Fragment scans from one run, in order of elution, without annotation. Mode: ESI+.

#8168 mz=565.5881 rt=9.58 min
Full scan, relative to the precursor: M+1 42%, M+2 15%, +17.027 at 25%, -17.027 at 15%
113.988 [50] / 212.176 [50] / 291.044 [50] / 299.307 [100] / 309.351 [50] / 310.333 [50] / 321.196 [50] / 327.343 [50] / 342.933 [50] / 343.904 [50] / 357.032 [50] / 365.984 [50] / 378.272 [50] / 565.590 [100]

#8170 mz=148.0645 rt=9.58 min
41.041 [8] / 53.923 [4] / 56.054 [12] / 57.054 [8] / 58.067 [4] / 63.091 [4] / 64.929 [12] / 84.047 [100] / 85.086 [37] / 86.073 [4] / 92.066 [4] / 102.066 [4] / 103.055 [4] / 106.909 [33]

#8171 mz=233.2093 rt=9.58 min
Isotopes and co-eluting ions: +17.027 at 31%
46.066 [25] / 49.061 [25] / 51.071 [25] / 56.895 [25] / 72.079 [25] / 84.086 [25] / 119.901 [25] / 128.075 [25] / 132.087 [25] / 134.105 [75] / 135.010 [25] / 146.101 [25] / 151.867 [50] / 190.164 [100]

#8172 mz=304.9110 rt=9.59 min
59.047 [33] / 60.075 [33] / 84.084 [67] / 86.102 [33] / 91.055 [33] / 95.059 [33] / 99.000 [33] / 100.056 [33] / 112.091 [67] / 114.976 [33] / 127.080 [33] / 136.095 [33] / 184.081 [100] / 270.099 [67]

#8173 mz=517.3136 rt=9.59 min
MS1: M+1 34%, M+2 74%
46.940 [10] / 109.893 [19] / 134.824 [10] / 145.023 [10] / 149.179 [10] / 150.060 [10] / 165.150 [10] / 201.152 [10] / 208.134 [10] / 218.056 [10] / 227.158 [10] / 228.199 [10] / 265.200 [19] / 517.311 [100]

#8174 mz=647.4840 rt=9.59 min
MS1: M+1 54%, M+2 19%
56.893 [3] / 92.033 [2] / 108.060 [2] / 110.853 [2] / 130.824 [2] / 137.122 [2] / 182.210 [2] / 271.181 [2] / 278.823 [2] / 352.783 [2] / 441.324 [3] / 517.305 [3] / 611.774 [3] / 647.482 [100]

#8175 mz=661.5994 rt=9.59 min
77.933 [12] / 88.943 [12] / 89.062 [12] / 102.924 [12] / 110.966 [24] / 116.971 [12] / 125.858 [12] / 164.985 [12] / 177.090 [12] / 190.096 [12] / 200.033 [12] / 205.206 [12] / 647.489 [100] / 661.605 [84]

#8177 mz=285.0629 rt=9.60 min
48.016 [50] / 57.073 [50] / 69.034 [50] / 85.019 [50] / 99.060 [50] / 106.927 [50] / 110.067 [50] / 113.969 [50] / 114.134 [50] / 120.907 [50] / 124.045 [50] / 139.062 [50] / 226.119 [100] / 267.054 [100]

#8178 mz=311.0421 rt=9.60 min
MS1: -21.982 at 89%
55.937 [20] / 57.075 [20] / 69.074 [20] / 84.050 [20] / 99.081 [20] / 100.080 [40] / 101.061 [40] / 107.095 [20] / 110.072 [40] / 132.914 [40] / 179.044 [40] / 203.088 [40] / 223.988 [100] / 293.204 [40]

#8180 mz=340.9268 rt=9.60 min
44.035 [5] / 46.065 [100] / 60.990 [5] / 72.082 [5] / 86.100 [5] / 87.096 [5] / 89.115 [5] / 90.056 [5] / 98.989 [10] / 115.900 [5] / 117.012 [5] / 117.842 [5] / 119.967 [5] / 223.977 [10]

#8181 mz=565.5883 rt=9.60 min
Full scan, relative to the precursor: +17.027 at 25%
85.082 [33] / 133.082 [33] / 169.127 [33] / 170.930 [33] / 184.080 [33] / 186.887 [33] / 206.008 [33] / 206.254 [33] / 210.868 [33] / 244.773 [33] / 282.290 [67] / 295.941 [33] / 299.316 [67] / 327.345 [100]

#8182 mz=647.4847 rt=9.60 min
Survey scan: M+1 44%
42.974 [2] / 56.954 [2] / 70.070 [2] / 90.118 [2] / 140.843 [2] / 158.813 [2] / 169.043 [2] / 192.066 [2] / 195.146 [2] / 251.011 [2] / 251.980 [2] / 261.119 [2] / 441.309 [5] / 647.482 [100]

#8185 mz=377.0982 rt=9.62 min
46.068 [50] / 54.058 [50] / 63.885 [50] / 76.973 [50] / 78.959 [50] / 123.084 [79] / 133.071 [50] / 134.063 [50] / 137.875 [50] / 138.931 [50] / 142.036 [50] / 156.050 [50] / 157.103 [79] / 257.083 [100]

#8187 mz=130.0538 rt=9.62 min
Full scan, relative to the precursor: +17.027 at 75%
41.038 [29] / 43.019 [12] / 44.052 [15] / 52.064 [12] / 52.903 [15] / 55.056 [15] / 56.049 [73] / 56.963 [12] / 60.048 [15] / 67.058 [15] / 70.067 [58] / 77.041 [29] / 84.082 [100] / 85.030 [29]

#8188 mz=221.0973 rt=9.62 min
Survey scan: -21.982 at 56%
54.036 [18] / 55.025 [18] / 57.007 [18] / 59.047 [18] / 60.028 [18] / 69.087 [18] / 88.024 [36] / 130.069 [91] / 132.050 [72] / 157.077 [36] / 158.063 [72] / 187.089 [72] / 189.096 [54] / 204.114 [100]

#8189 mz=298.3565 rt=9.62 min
49.025 [25] / 49.916 [25] / 61.010 [50] / 73.031 [25] / 74.096 [25] / 75.027 [50] / 87.042 [25] / 114.090 [25] / 123.075 [25] / 125.131 [25] / 136.064 [100] / 155.059 [50] / 193.119 [75] / 239.122 [75]

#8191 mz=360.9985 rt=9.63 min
46.932 [50] / 50.957 [50] / 56.949 [50] / 76.920 [50] / 83.992 [50] / 85.953 [50] / 95.902 [50] / 98.982 [100] / 115.915 [50] / 122.157 [50] / 122.952 [100] / 123.060 [100] / 152.040 [100] / 350.748 [100]

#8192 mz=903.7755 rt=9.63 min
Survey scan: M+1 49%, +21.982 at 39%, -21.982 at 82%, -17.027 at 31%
76.004 [30] / 120.101 [30] / 134.978 [15] / 167.217 [15] / 193.129 [15] / 216.184 [15] / 232.810 [15] / 235.298 [15] / 477.847 [30] / 563.446 [30] / 604.548 [30] / 610.697 [30] / 623.211 [30] / 903.773 [100]

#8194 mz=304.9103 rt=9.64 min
95.063 [40] / 110.075 [100] / 112.089 [40] / 120.055 [40] / 124.080 [40] / 126.003 [40] / 130.064 [40] / 150.064 [80] / 167.066 [40] / 184.076 [60] / 185.080 [40] / 226.109 [60] / 243.129 [60] / 270.108 [80]

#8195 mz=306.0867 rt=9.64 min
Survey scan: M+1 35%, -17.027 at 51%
44.052 [40] / 57.071 [60] / 71.087 [40] / 76.043 [100] / 84.044 [80] / 85.042 [60] / 90.057 [40] / 112.025 [60] / 130.052 [80] / 131.052 [40] / 160.011 [40] / 177.040 [60] / 186.030 [80] / 243.050 [100]

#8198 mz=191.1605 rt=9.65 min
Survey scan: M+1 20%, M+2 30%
41.033 [3] / 44.049 [3] / 54.057 [3] / 70.063 [5] / 106.066 [5] / 108.904 [42] / 120.086 [5] / 132.085 [13] / 133.092 [11] / 134.099 [8] / 144.058 [5] / 148.116 [100] / 158.102 [5] / 191.161 [5]

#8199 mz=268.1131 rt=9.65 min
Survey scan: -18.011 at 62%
59.050 [4] / 73.029 [3] / 136.062 [17] / 148.114 [3] / 180.176 [4] / 196.976 [6] / 223.986 [100] / 250.995 [13] / 251.996 [6]

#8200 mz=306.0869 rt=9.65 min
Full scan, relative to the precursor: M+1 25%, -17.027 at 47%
74.063 [50] / 76.040 [100] / 90.056 [50] / 113.034 [25] / 115.082 [25] / 116.986 [25] / 123.039 [25] / 124.077 [25] / 124.941 [25] / 130.056 [50] / 155.126 [50] / 177.045 [50] / 186.028 [50] / 223.990 [50]

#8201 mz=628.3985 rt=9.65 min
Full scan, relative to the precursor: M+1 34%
40.974 [67] / 109.007 [67] / 147.027 [33] / 148.144 [33] / 150.074 [33] / 160.808 [33] / 171.083 [33] / 178.800 [33] / 188.146 [33] / 355.295 [67] / 592.808 [67] / 611.513 [67] / 620.992 [67] / 628.407 [100]

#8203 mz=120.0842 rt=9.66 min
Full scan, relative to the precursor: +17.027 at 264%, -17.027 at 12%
42.042 [6] / 43.019 [11] / 44.049 [6] / 56.051 [100] / 57.034 [17] / 58.069 [11] / 59.074 [11] / 65.044 [11] / 74.062 [37] / 77.045 [11] / 91.057 [11] / 92.050 [11] / 101.000 [11] / 102.097 [17]

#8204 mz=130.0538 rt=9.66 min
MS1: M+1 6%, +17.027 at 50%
41.040 [35] / 42.031 [7] / 43.031 [7] / 45.035 [14] / 47.983 [7] / 56.050 [100] / 57.071 [7] / 59.025 [7] / 66.034 [7] / 67.057 [14] / 70.066 [45] / 77.037 [14] / 84.084 [79] / 103.057 [21]

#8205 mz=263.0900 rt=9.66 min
68.035 [11] / 78.986 [21] / 83.090 [11] / 85.034 [11] / 86.096 [100] / 87.099 [32] / 97.069 [21] / 148.073 [21] / 184.971 [75] / 185.970 [95] / 219.101 [21] / 235.099 [32] / 245.046 [21] / 263.089 [86]

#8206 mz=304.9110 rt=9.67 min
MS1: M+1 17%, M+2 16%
54.910 [50] / 70.076 [50] / 94.049 [50] / 94.996 [50] / 110.061 [100] / 111.123 [100] / 122.059 [100] / 150.055 [100] / 156.083 [100] / 184.087 [100] / 214.100 [100] / 226.111 [100] / 243.111 [100] / 270.102 [100]

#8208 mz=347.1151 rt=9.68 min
56.900 [14] / 84.048 [14] / 97.076 [14] / 98.987 [67] / 107.087 [14] / 115.032 [37] / 129.014 [14] / 130.053 [14] / 132.059 [14] / 136.064 [14] / 152.073 [14] / 167.835 [14] / 275.937 [100] / 328.954 [22]

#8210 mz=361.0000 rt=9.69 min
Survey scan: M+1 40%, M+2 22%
72.082 [67] / 163.061 [67] / 209.830 [67] / 222.103 [100] / 222.746 [67] / 222.895 [100] / 224.809 [100] / 225.005 [67] / 226.768 [67] / 240.969 [100] / 251.075 [67] / 315.331 [67] / 323.785 [67] / 342.984 [67]

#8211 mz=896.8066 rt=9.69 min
263.237 [31] / 362.906 [31] / 394.436 [31] / 436.380 [31] / 437.306 [31] / 549.420 [31] / 597.518 [31] / 599.519 [78] / 601.551 [31] / 644.249 [31] / 708.788 [31] / 727.714 [31] / 842.777 [47] / 879.775 [100]

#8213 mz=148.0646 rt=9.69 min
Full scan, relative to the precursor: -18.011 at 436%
41.040 [14] / 42.030 [4] / 46.074 [4] / 56.049 [23] / 57.035 [4] / 62.985 [4] / 64.933 [4] / 84.047 [100] / 85.083 [14] / 92.048 [4] / 102.063 [4] / 105.954 [4] / 106.910 [24] / 113.024 [4]

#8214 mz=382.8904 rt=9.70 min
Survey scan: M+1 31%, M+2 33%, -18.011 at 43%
78.048 [100] / 84.055 [100] / 148.878 [100] / 165.052 [100] / 182.083 [100] / 183.095 [100] / 199.151 [100] / 204.882 [100] / 210.778 [100] / 234.010 [100] / 260.220 [100] / 274.016 [100] / 286.088 [100] / 302.896 [100]

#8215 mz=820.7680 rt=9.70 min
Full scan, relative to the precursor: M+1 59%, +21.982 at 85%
217.136 [100] / 253.936 [50] / 273.982 [50] / 274.119 [50] / 320.063 [50] / 427.353 [50] / 465.671 [50] / 472.443 [50] / 490.398 [50] / 516.116 [50] / 521.487 [100] / 523.492 [50] / 535.502 [50] / 549.512 [100]

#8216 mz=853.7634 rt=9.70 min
48.927 [15] / 135.031 [15] / 206.852 [15] / 236.120 [15] / 262.274 [15] / 264.324 [15] / 291.788 [30] / 314.179 [15] / 368.690 [15] / 378.884 [15] / 447.423 [15] / 483.702 [15] / 532.067 [15] / 853.751 [100]

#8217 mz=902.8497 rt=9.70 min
77.978 [12] / 162.070 [12] / 181.024 [12] / 192.812 [12] / 196.800 [12] / 204.128 [12] / 220.109 [12] / 305.865 [12] / 602.538 [24] / 603.552 [100] / 785.263 [24] / 853.767 [24] / 884.768 [24] / 902.843 [60]

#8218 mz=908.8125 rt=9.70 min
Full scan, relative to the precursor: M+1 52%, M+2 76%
48.993 [15] / 61.023 [15] / 123.092 [15] / 193.967 [15] / 232.934 [15] / 253.164 [15] / 320.830 [15] / 363.053 [15] / 366.185 [15] / 603.545 [29] / 872.703 [29] / 884.847 [29] / 902.843 [44] / 908.819 [100]

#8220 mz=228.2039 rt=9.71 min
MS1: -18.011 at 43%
55.056 [40] / 57.071 [60] / 67.057 [100] / 77.041 [40] / 81.073 [60] / 95.085 [40] / 105.083 [20] / 112.052 [40] / 123.123 [40] / 137.059 [40] / 162.033 [40] / 164.136 [40] / 210.105 [40] / 211.115 [40]

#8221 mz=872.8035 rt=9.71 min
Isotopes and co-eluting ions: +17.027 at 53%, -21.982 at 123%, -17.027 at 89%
159.970 [30] / 195.010 [30] / 240.860 [30] / 403.233 [30] / 411.358 [30] / 436.058 [30] / 439.345 [30] / 457.705 [30] / 573.508 [45] / 575.519 [60] / 599.520 [45] / 836.775 [45] / 855.773 [45] / 872.795 [100]

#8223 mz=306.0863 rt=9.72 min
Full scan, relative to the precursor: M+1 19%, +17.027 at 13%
84.047 [100] / 102.090 [100] / 183.122 [100] / 187.137 [100] / 188.227 [100] / 196.788 [86] / 198.017 [86] / 199.124 [100] / 199.852 [86] / 201.249 [86] / 202.062 [86] / 202.875 [86] / 205.784 [86] / 231.032 [100]

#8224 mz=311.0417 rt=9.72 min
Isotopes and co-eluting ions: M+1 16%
43.028 [50] / 57.069 [50] / 78.985 [100] / 101.031 [50] / 119.863 [50] / 128.072 [100] / 155.841 [50] / 161.095 [50] / 181.058 [50] / 219.105 [50] / 223.994 [100] / 237.138 [50] / 241.801 [50] / 250.988 [50]

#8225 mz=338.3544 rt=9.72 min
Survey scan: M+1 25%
43.056 [50] / 46.065 [100] / 58.066 [50] / 67.054 [50] / 69.067 [50] / 83.090 [50] / 85.099 [50] / 95.085 [50] / 97.099 [100] / 101.059 [100] / 109.098 [50] / 114.089 [50] / 118.027 [50] / 183.087 [100]

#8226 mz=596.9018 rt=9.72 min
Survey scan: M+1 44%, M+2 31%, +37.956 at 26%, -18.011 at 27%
61.021 [33] / 106.098 [33] / 120.967 [33] / 300.925 [33] / 318.950 [33] / 409.206 [33] / 415.958 [33] / 428.848 [33] / 482.880 [67] / 487.257 [33] / 500.892 [100] / 560.867 [33] / 561.666 [33] / 596.904 [67]

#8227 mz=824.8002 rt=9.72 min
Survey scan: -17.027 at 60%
46.066 [50] / 116.933 [50] / 187.799 [50] / 196.838 [50] / 277.988 [50] / 318.948 [50] / 341.718 [50] / 350.256 [50] / 360.767 [50] / 365.363 [50] / 366.812 [50] / 439.236 [50] / 551.524 [100] / 800.038 [100]

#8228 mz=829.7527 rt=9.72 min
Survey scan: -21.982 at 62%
84.091 [25] / 256.048 [25] / 334.781 [25] / 409.838 [25] / 422.489 [25] / 477.924 [25] / 534.911 [25] / 614.028 [25] / 627.854 [25] / 644.567 [25] / 667.082 [50] / 683.255 [25] / 731.724 [25] / 829.761 [100]

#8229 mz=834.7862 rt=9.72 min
103.958 [50] / 125.008 [50] / 288.086 [50] / 300.319 [50] / 321.311 [50] / 324.033 [50] / 355.955 [50] / 369.171 [50] / 455.387 [50] / 525.923 [50] / 529.309 [50] / 535.516 [50] / 563.523 [100] / 829.700 [100]

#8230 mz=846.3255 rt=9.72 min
82.028 [50] / 221.097 [50] / 239.801 [50] / 295.098 [50] / 358.276 [50] / 369.136 [100] / 371.020 [50] / 391.317 [50] / 403.809 [50] / 404.877 [50] / 437.021 [50] / 513.196 [50] / 547.491 [100] / 575.516 [100]

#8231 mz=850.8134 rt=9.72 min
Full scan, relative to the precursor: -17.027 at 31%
69.959 [50] / 85.086 [50] / 90.048 [50] / 252.145 [50] / 258.830 [50] / 313.151 [50] / 327.182 [50] / 368.083 [50] / 392.873 [50] / 511.847 [50] / 531.623 [50] / 543.713 [50] / 551.537 [100] / 552.177 [50]

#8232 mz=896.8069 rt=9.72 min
192.189 [50] / 212.903 [50] / 334.092 [50] / 339.827 [50] / 354.339 [50] / 444.432 [50] / 465.050 [50] / 495.932 [50] / 601.538 [50] / 650.561 [50] / 718.362 [50] / 737.296 [100] / 850.818 [100] / 896.811 [100]

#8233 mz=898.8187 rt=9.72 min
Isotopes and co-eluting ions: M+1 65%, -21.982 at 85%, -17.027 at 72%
57.955 [50] / 99.870 [50] / 125.853 [50] / 227.029 [50] / 254.236 [50] / 284.939 [50] / 285.881 [50] / 321.304 [50] / 344.853 [50] / 451.888 [50] / 511.491 [50] / 599.530 [100] / 601.538 [100] / 856.456 [100]

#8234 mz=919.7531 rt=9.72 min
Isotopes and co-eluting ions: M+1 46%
55.905 [20] / 106.135 [20] / 224.969 [20] / 272.801 [20] / 273.935 [20] / 274.117 [20] / 276.998 [20] / 287.121 [20] / 289.007 [20] / 599.520 [40] / 805.852 [40] / 839.603 [40] / 898.803 [60] / 919.762 [100]

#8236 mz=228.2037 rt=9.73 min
42.907 [86] / 57.072 [100] / 58.062 [100] / 92.999 [86] / 96.124 [100] / 110.079 [100] / 127.077 [100] / 143.885 [86] / 147.112 [86] / 147.952 [86] / 150.967 [86] / 154.125 [100] / 180.063 [100] / 193.207 [100]

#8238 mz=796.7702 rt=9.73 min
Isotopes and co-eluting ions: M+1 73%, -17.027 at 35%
133.957 [100] / 166.041 [50] / 166.197 [50] / 169.116 [50] / 175.000 [100] / 189.194 [50] / 202.153 [50] / 213.907 [50] / 219.085 [50] / 221.145 [50] / 421.023 [100] / 446.859 [100] / 510.503 [100] / 551.543 [100]

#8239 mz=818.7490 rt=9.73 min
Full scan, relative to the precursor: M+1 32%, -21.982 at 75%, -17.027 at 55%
110.076 [100] / 203.040 [50] / 211.188 [50] / 212.210 [50] / 227.236 [50] / 241.093 [50] / 253.920 [50] / 260.141 [50] / 261.271 [50] / 276.124 [50] / 530.266 [100] / 653.712 [100] / 782.801 [100] / 795.525 [100]

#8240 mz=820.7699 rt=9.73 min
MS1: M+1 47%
125.912 [50] / 134.049 [100] / 137.822 [50] / 145.114 [50] / 185.179 [50] / 197.003 [50] / 198.139 [50] / 247.218 [50] / 262.939 [50] / 266.075 [50] / 521.465 [100] / 522.476 [100] / 549.516 [100] / 577.534 [100]

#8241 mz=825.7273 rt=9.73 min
146.978 [11] / 156.983 [11] / 174.098 [11] / 201.960 [11] / 216.254 [11] / 218.276 [11] / 238.872 [22] / 299.873 [22] / 551.497 [22] / 552.521 [34] / 667.794 [34] / 687.866 [22] / 767.035 [22] / 825.733 [100]

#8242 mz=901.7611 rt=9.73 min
194.109 [33] / 215.763 [33] / 232.276 [33] / 244.907 [33] / 247.246 [33] / 248.122 [33] / 274.224 [33] / 282.914 [33] / 601.545 [100] / 602.548 [100] / 604.565 [100] / 659.683 [67] / 825.709 [67] / 875.284 [67]

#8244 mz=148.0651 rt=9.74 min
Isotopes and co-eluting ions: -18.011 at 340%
41.040 [9] / 42.024 [2] / 44.923 [2] / 56.051 [18] / 57.056 [2] / 62.991 [2] / 67.059 [2] / 74.007 [2] / 75.983 [5] / 84.047 [100] / 85.052 [7] / 102.061 [5] / 106.906 [12] / 120.047 [5]

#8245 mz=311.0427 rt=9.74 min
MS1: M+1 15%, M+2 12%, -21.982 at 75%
52.081 [20] / 57.072 [40] / 59.051 [20] / 75.953 [20] / 78.985 [40] / 84.044 [60] / 85.032 [20] / 100.077 [40] / 109.067 [20] / 128.073 [40] / 223.990 [100] / 234.055 [40] / 251.004 [60] / 294.061 [40]

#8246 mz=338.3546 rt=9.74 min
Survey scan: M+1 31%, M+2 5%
43.054 [50] / 55.057 [50] / 57.070 [100] / 69.068 [100] / 71.090 [50] / 81.072 [50] / 83.089 [75] / 86.061 [50] / 93.072 [100] / 95.086 [75] / 97.103 [75] / 100.075 [50] / 111.118 [75] / 135.120 [75]

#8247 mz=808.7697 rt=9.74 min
189.165 [50] / 192.785 [50] / 198.769 [50] / 200.212 [50] / 201.257 [50] / 244.986 [50] / 254.772 [50] / 509.487 [100] / 521.500 [100] / 535.489 [100] / 537.514 [100] / 549.512 [100] / 590.125 [100] / 668.818 [100]

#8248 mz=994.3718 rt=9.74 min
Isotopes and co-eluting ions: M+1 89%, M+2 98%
56.065 [50] / 113.072 [50] / 174.172 [50] / 191.087 [50] / 202.936 [50] / 221.105 [75] / 295.113 [50] / 326.032 [50] / 369.136 [50] / 388.229 [50] / 758.898 [50] / 795.568 [50] / 958.783 [50] / 994.364 [100]

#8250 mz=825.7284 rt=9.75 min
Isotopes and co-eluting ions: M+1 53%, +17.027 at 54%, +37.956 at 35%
46.993 [10] / 94.071 [10] / 146.050 [10] / 154.879 [10] / 158.194 [10] / 255.868 [10] / 282.765 [10] / 297.343 [10] / 330.110 [10] / 336.060 [10] / 339.172 [10] / 551.530 [16] / 552.527 [30] / 825.725 [100]

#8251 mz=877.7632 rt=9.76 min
93.872 [9] / 133.072 [9] / 244.096 [9] / 268.236 [9] / 292.064 [9] / 301.728 [9] / 329.385 [9] / 441.982 [9] / 577.557 [22] / 578.551 [29] / 603.563 [18] / 604.589 [22] / 841.864 [13] / 877.764 [100]

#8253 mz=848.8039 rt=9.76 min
129.967 [33] / 132.964 [33] / 136.885 [33] / 137.911 [33] / 146.817 [33] / 152.175 [33] / 165.085 [33] / 191.064 [33] / 203.922 [67] / 549.519 [67] / 575.543 [100] / 577.540 [67] / 752.820 [67] / 848.810 [100]

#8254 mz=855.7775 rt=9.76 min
164.023 [50] / 197.183 [50] / 207.103 [50] / 226.815 [50] / 227.116 [50] / 234.152 [50] / 236.215 [50] / 237.071 [50] / 237.846 [50] / 250.772 [50] / 260.200 [50] / 454.952 [100] / 498.153 [100] / 819.832 [100]

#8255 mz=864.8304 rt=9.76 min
63.948 [50] / 74.902 [50] / 93.982 [50] / 118.931 [100] / 144.923 [50] / 180.022 [50] / 259.201 [50] / 267.960 [50] / 281.002 [50] / 334.668 [50] / 357.670 [50] / 366.965 [100] / 610.030 [100] / 810.703 [100]

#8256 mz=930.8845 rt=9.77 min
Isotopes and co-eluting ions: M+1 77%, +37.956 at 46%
46.066 [67] / 129.875 [67] / 180.988 [33] / 189.885 [33] / 260.980 [67] / 292.708 [67] / 331.027 [67] / 521.269 [67] / 582.679 [67] / 585.134 [67] / 876.731 [67] / 894.737 [67] / 895.784 [67] / 930.882 [100]

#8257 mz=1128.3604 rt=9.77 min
84.878 [24] / 132.833 [24] / 148.140 [24] / 199.930 [24] / 229.916 [12] / 281.052 [24] / 287.352 [24] / 353.012 [12] / 355.080 [24] / 429.095 [36] / 541.611 [24] / 1109.991 [24] / 1111.359 [36] / 1128.365 [100]

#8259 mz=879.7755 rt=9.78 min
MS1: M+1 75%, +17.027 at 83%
107.947 [4] / 120.952 [4] / 150.924 [4] / 164.144 [4] / 174.146 [4] / 190.100 [4] / 577.531 [6] / 578.561 [6] / 579.569 [6] / 580.547 [9] / 606.591 [6] / 825.863 [6] / 861.770 [6] / 879.789 [100]

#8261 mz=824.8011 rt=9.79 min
45.001 [22] / 46.068 [22] / 97.968 [22] / 103.141 [22] / 243.225 [22] / 283.212 [22] / 307.692 [22] / 338.761 [22] / 356.135 [22] / 358.287 [22] / 523.489 [44] / 537.511 [44] / 551.534 [100] / 565.533 [44]

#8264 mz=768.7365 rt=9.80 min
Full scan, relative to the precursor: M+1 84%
194.800 [50] / 219.209 [26] / 257.791 [50] / 305.880 [50] / 358.257 [50] / 412.813 [26] / 416.009 [26] / 495.465 [50] / 509.484 [50] / 523.505 [100] / 551.527 [76] / 640.463 [50] / 689.990 [50] / 732.746 [50]

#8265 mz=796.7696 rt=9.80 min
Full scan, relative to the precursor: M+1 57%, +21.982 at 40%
267.859 [26] / 315.077 [26] / 411.430 [26] / 509.490 [26] / 518.929 [26] / 523.498 [100] / 537.504 [51] / 539.121 [26] / 546.410 [26] / 551.517 [65] / 618.361 [26] / 665.464 [26] / 717.089 [26] / 796.766 [51]

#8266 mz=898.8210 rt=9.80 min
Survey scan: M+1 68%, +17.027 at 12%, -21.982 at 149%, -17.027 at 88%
46.065 [19] / 165.141 [19] / 303.851 [19] / 371.911 [19] / 444.989 [19] / 496.720 [19] / 499.386 [19] / 530.483 [19] / 551.513 [19] / 593.444 [19] / 599.526 [100] / 601.538 [75] / 603.559 [39] / 881.798 [39]

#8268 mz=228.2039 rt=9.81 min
41.031 [33] / 50.946 [33] / 55.057 [33] / 63.981 [33] / 67.059 [33] / 68.935 [33] / 69.068 [33] / 70.961 [33] / 79.052 [67] / 80.987 [33] / 83.064 [33] / 85.989 [33] / 95.091 [100] / 109.104 [67]

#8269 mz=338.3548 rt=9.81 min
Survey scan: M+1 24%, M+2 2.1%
57.072 [45] / 67.055 [24] / 69.072 [100] / 71.089 [29] / 81.072 [46] / 83.089 [97] / 95.091 [39] / 97.103 [54] / 100.077 [43] / 109.102 [40] / 111.123 [29] / 114.096 [29] / 121.103 [29] / 135.118 [29]

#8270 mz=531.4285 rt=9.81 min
57.072 [27] / 71.088 [40] / 83.086 [27] / 85.102 [27] / 105.003 [100] / 121.106 [13] / 122.848 [13] / 123.017 [27] / 127.027 [13] / 131.142 [13] / 149.134 [13] / 155.888 [13] / 157.989 [13] / 169.196 [13]

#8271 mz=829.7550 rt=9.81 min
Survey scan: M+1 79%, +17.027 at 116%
130.069 [14] / 137.824 [14] / 154.144 [14] / 159.041 [14] / 164.059 [14] / 171.881 [14] / 175.080 [14] / 177.869 [14] / 188.771 [14] / 222.765 [29] / 664.438 [29] / 672.924 [29] / 775.766 [29] / 829.756 [100]

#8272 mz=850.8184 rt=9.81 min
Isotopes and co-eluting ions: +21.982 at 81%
189.124 [13] / 191.770 [13] / 195.063 [13] / 204.096 [13] / 211.875 [13] / 237.224 [27] / 242.794 [13] / 253.790 [13] / 545.214 [27] / 551.533 [67] / 577.547 [100] / 579.552 [27] / 605.550 [27] / 829.740 [27]

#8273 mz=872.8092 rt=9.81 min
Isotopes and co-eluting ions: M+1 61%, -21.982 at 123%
177.985 [33] / 189.177 [33] / 193.881 [33] / 196.026 [33] / 213.046 [33] / 224.857 [33] / 236.943 [33] / 547.501 [67] / 575.516 [100] / 577.554 [100] / 599.506 [67] / 836.750 [67] / 855.748 [67] / 868.942 [67]

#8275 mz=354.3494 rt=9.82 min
59.051 [16] / 62.930 [25] / 83.087 [16] / 87.047 [13] / 95.086 [13] / 134.068 [21] / 162.060 [21] / 182.089 [13] / 203.106 [13] / 285.910 [100] / 312.923 [16] / 313.918 [26] / 340.929 [38] / 341.918 [46]

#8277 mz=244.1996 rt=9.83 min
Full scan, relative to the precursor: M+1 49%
42.035 [67] / 55.057 [67] / 57.070 [67] / 61.992 [67] / 69.072 [100] / 70.066 [67] / 78.032 [67] / 78.989 [67] / 81.068 [67] / 84.048 [67] / 85.033 [100] / 93.069 [100] / 112.052 [100] / 121.103 [100]

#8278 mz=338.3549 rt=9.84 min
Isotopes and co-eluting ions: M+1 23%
55.053 [28] / 57.070 [56] / 69.072 [78] / 71.086 [56] / 81.073 [32] / 83.086 [100] / 85.102 [30] / 95.086 [35] / 97.102 [75] / 100.080 [28] / 107.086 [26] / 111.117 [37] / 121.105 [42] / 149.139 [25]

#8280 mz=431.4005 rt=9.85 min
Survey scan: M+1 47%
43.019 [39] / 46.066 [100] / 81.071 [39] / 104.059 [39] / 107.093 [39] / 136.069 [78] / 142.055 [39] / 149.823 [39] / 153.092 [39] / 159.080 [39] / 188.951 [39] / 207.945 [39] / 235.162 [39] / 237.274 [39]

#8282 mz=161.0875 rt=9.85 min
42.039 [25] / 50.070 [25] / 53.984 [25] / 55.977 [25] / 62.892 [25] / 68.052 [25] / 74.006 [25] / 79.044 [100] / 80.055 [25] / 86.040 [25] / 91.056 [25] / 93.054 [25] / 95.059 [50] / 120.063 [75]

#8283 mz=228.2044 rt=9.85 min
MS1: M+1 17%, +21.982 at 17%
43.055 [8] / 50.949 [8] / 55.054 [32] / 57.037 [8] / 64.008 [8] / 67.054 [100] / 69.070 [24] / 79.055 [16] / 81.072 [57] / 83.090 [24] / 93.070 [16] / 95.088 [78] / 97.105 [16] / 109.104 [40]

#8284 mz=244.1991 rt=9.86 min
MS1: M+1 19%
45.001 [33] / 55.057 [67] / 72.093 [33] / 79.056 [67] / 81.074 [33] / 83.049 [33] / 85.036 [33] / 89.107 [33] / 95.092 [67] / 97.103 [100] / 99.085 [33] / 112.050 [67] / 121.101 [67] / 181.109 [67]

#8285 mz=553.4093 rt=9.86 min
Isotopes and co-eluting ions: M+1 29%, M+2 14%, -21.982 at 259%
83.954 [15] / 112.982 [8] / 124.149 [8] / 135.170 [8] / 147.061 [8] / 150.910 [8] / 157.920 [8] / 160.204 [8] / 164.019 [8] / 253.311 [15] / 263.210 [23] / 313.196 [100] / 332.876 [15] / 553.416 [79]

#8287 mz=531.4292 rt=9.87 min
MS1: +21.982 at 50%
57.069 [19] / 71.087 [47] / 73.030 [31] / 83.087 [8] / 85.103 [15] / 97.109 [10] / 99.119 [8] / 105.003 [100] / 111.119 [12] / 123.013 [38] / 273.198 [10] / 345.224 [26] / 363.227 [10] / 531.428 [12]

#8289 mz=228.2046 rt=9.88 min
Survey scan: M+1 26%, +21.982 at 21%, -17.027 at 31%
41.041 [14] / 46.063 [14] / 55.056 [29] / 59.050 [14] / 65.936 [29] / 67.056 [72] / 69.074 [29] / 81.072 [100] / 83.086 [29] / 95.093 [72] / 97.102 [29] / 109.102 [58] / 130.944 [29] / 133.106 [29]

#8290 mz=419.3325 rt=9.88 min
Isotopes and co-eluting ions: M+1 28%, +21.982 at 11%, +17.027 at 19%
57.070 [37] / 71.088 [100] / 85.103 [55] / 105.989 [4] / 108.081 [4] / 113.142 [4] / 118.152 [4] / 119.920 [4] / 127.149 [8] / 133.085 [4] / 137.817 [4] / 138.875 [4] / 149.029 [100] / 415.702 [8]

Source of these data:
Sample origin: Homo sapiens
MS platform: ABI Sciex 6600 TripleTOF
Study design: Untargeted metabolomics of MCF-7 breast cancer cells comparing control cells with YEATS4 knockdown cells. The study tests how this histone crotonylation reader affects fatty acid metabolism. Pooled QC samples were also run.
Sample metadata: genotype: wild type; strain: MCF-7; material: breast cancer cells; chromatography: Reversed phase; ACQUITY UPLC BEH Amide (100 x 2.1mm,1.7um)
Title: Untargeted metabolomic profile in control and YEATS4 knockdown MCF-7 cells
